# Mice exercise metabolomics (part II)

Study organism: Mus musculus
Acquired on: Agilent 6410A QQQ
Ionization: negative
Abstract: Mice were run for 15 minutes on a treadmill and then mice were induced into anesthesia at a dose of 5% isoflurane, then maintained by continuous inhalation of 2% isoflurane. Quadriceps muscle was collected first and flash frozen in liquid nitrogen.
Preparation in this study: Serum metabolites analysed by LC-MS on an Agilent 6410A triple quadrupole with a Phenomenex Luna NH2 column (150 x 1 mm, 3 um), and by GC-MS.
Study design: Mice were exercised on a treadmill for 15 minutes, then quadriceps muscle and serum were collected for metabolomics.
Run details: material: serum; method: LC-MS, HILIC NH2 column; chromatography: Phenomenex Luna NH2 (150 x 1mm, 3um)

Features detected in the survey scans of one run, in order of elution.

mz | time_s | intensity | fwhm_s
129.094 | 2055 | 1.1e3 | 76
195.035 | 2055 | 8.0e2 | 13
259.925 | 2055 | 8.0e2 | 20
225.083 | 2055 | 7.3e2 | 8
326.029 | 2055 | 7.0e2 | 26
329.095 | 2056 | 8.7e2 | 34
276.937 | 2057 | 7.1e2 | 14
345.089 | 2058 | 9.2e2 | 14
199.170 | 2059 | 1.1e3 | 13
332.916 | 2059 | 8.8e2 | 37
262.064 | 2059 | 8.2e2 | 11
196.904 | 2060 | 6.7e2 | 17
259.924 | 2062 | 6.8e2 | 24
272.884 | 2063 | 1.2e3 | 33
327.019 | 2064 | 8.4e2 | 35
311.910 | 2065 | 6.7e2 | 15
235.184 | 2066 | 1.3e3 | 30
209.070 | 2066 | 1.1e3 | 58
280.983 | 2067 | 8.2e2 | 10
250.043 | 2068 | 7.8e2 | 48
234.922 | 2070 | 1.6e3 | 12
211.065 | 2072 | 8.4e2 | 52
329.099 | 2072 | 6.9e2 | 8
180.994 | 2074 | 9.5e2 | 24
330.972 | 2077 | 8.1e2 | 12
230.991 | 2078 | 9.7e2 | 12
329.093 | 2078 | 8.9e2 | 26
271.164 | 2078 | 7.7e2 | 8
225.081 | 2079 | 7.4e2 | 9
196.908 | 2079 | 6.9e2 | 14
280.987 | 2080 | 7.8e2 | 22
162.845 | 2081 | 9.3e2 | 8
262.068 | 2081 | 7.0e2 | 14
195.039 | 2081 | 6.8e2 | 35
198.958 | 2082 | 6.7e2 | 9
394.978 | 2083 | 7.9e2 | 32
257.926 | 2084 | 1.1e3 | 32
265.149 | 2085 | 9.7e2 | 23
314.911 | 2086 | 1.1e3 | 13
330.975 | 2086 | 9.6e2 | 13
190.017 | 2087 | 7.7e2 | 23
325.023 | 2089 | 1.5e3 | 12
241.220 | 2090 | 9.2e2 | 115
271.091 | 2090 | 7.0e2 | 13
417.071 | 2091 | 1.3e3 | 10
271.087 | 2093 | 9.4e2 | 38
174.953 | 2093 | 9.3e2 | 7
744.949 | 2094 | 7.2e2 | 10
280.983 | 2095 | 6.9e2 | 4
